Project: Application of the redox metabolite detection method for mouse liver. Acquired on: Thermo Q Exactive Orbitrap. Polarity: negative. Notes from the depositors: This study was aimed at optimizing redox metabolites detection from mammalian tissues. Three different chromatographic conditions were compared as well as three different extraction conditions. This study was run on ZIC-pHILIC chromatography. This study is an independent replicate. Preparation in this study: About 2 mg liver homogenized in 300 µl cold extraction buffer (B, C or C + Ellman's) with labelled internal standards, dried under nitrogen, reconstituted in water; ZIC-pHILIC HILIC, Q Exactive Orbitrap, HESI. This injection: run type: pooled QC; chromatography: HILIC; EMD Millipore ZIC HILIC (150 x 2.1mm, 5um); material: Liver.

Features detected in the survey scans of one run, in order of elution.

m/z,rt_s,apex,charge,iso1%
194.952,1120,8.5e4,-,-
94.993,1121,3.2e5,-,-
100.986,1123,2.3e5,-,-
135.971,1124,3.0e5,-,-
146.966,1124,9.4e4,-,-
195.906,1124,8.3e4,-,-
273.883,1124,2.6e4,-,-
272.883,1126,9.5e4,-,-
354.879,1126,5.8e4,-,-
294.912,1129,5.8e4,-,-
376.861,1129,5.0e4,-,-
192.912,1130,3.1e4,-,-
140.978,1132,1.4e5,-,-
117.929,1132,6.3e4,-,-
232.925,1132,4.4e4,-,-
89.024,1133,3.5e5,-,-
118.009,1133,4.0e4,-,-
115.077,1135,2.7e5,-,-
94.993,1136,3.2e5,-,-
135.971,1136,2.7e5,-,-
176.942,1136,3.5e4,-,-
306.985,1137,4.3e4,-,-
364.991,1137,3.2e4,-,-
176.028,1138,4.1e4,-,-
94.993,1141,3.3e5,-,-
93.019,1141,2.7e4,-,-
135.971,1142,2.9e5,-,-
195.051,1144,3.3e4,-,-
100.986,1147,3.3e5,-,-
262.908,1147,1.1e5,-,-
234.945,1148,5.4e4,-,-
355.879,1148,3.2e4,-,-
124.007,1150,4.0e4,-,-
257.982,1150,3.6e4,-,-
416.948,1150,2.9e4,-,-
94.993,1151,3.3e5,-,-
316.894,1151,4.9e4,-,-
159.066,1151,2.6e4,-,-
310.878,1152,4.2e4,-,-
140.978,1153,2.1e5,-,-
328.879,1153,9.1e4,-,-
244.906,1153,4.9e4,-,-
224.083,1153,2.9e4,-,-
382.866,1154,3.4e4,-,-
135.971,1156,2.8e5,-,-
395.969,1156,7.0e4,-,-
396.961,1156,4.7e4,-,-
350.871,1156,4.5e4,-,-
300.917,1156,3.5e4,-,-
406.882,1156,2.6e4,-,-
434.843,1157,5.5e4,-,-
441.847,1157,2.8e4,-,-
352.895,1157,2.6e4,-,-
394.852,1159,6.4e4,-,-
500.815,1159,4.9e4,-,-
291.895,1160,9.3e4,-,-
438.866,1160,3.6e4,-,-
338.885,1160,3.1e4,-,-
314.899,1160,2.5e4,-,-
266.929,1162,7.6e4,-,-
306.922,1162,6.5e4,-,-
356.885,1162,4.3e4,-,-
470.838,1162,2.5e4,-,-
372.894,1163,5.4e4,-,-
303.903,1163,3.2e4,-,-
606.780,1163,3.1e4,-,-
417.856,1165,7.7e4,-,-
629.787,1165,5.8e4,-,-
240.950,1165,2.9e4,-,-
350.893,1165,2.7e4,-,-
93.019,1166,2.6e4,-,-
397.860,1168,9.1e4,-,-
450.842,1168,5.9e4,-,-
503.824,1168,4.9e4,-,-
768.740,1168,3.4e4,-,-
344.878,1169,1.2e5,-,-
495.835,1169,2.9e4,-,-
121.030,1171,2.4e5,-,-
311.892,1171,7.2e4,-,-
735.752,1171,5.7e4,-,-
409.868,1171,4.4e4,1,22
109.041,1171,4.0e4,-,-
333.899,1171,3.5e4,-,-
423.871,1171,2.7e4,-,-
145.123,1171,2.6e4,-,-
478.858,1172,5.7e4,-,-
546.824,1172,2.9e5,-,-
364.874,1172,1.1e5,-,-
652.791,1172,8.2e4,1,12
970.688,1172,3.8e4,-,-
272.922,1172,3.6e4,-,-
246.942,1172,3.4e4,-,-
560.317,1172,2.9e4,-,-
169.124,1172,2.7e4,-,-
439.863,1174,5.8e4,-,-
802.741,1174,4.4e4,-,-
874.704,1174,3.6e4,-,-
105.936,1174,3.0e4,-,-
682.771,1175,3.8e4,-,-
348.888,1175,3.5e4,-,-
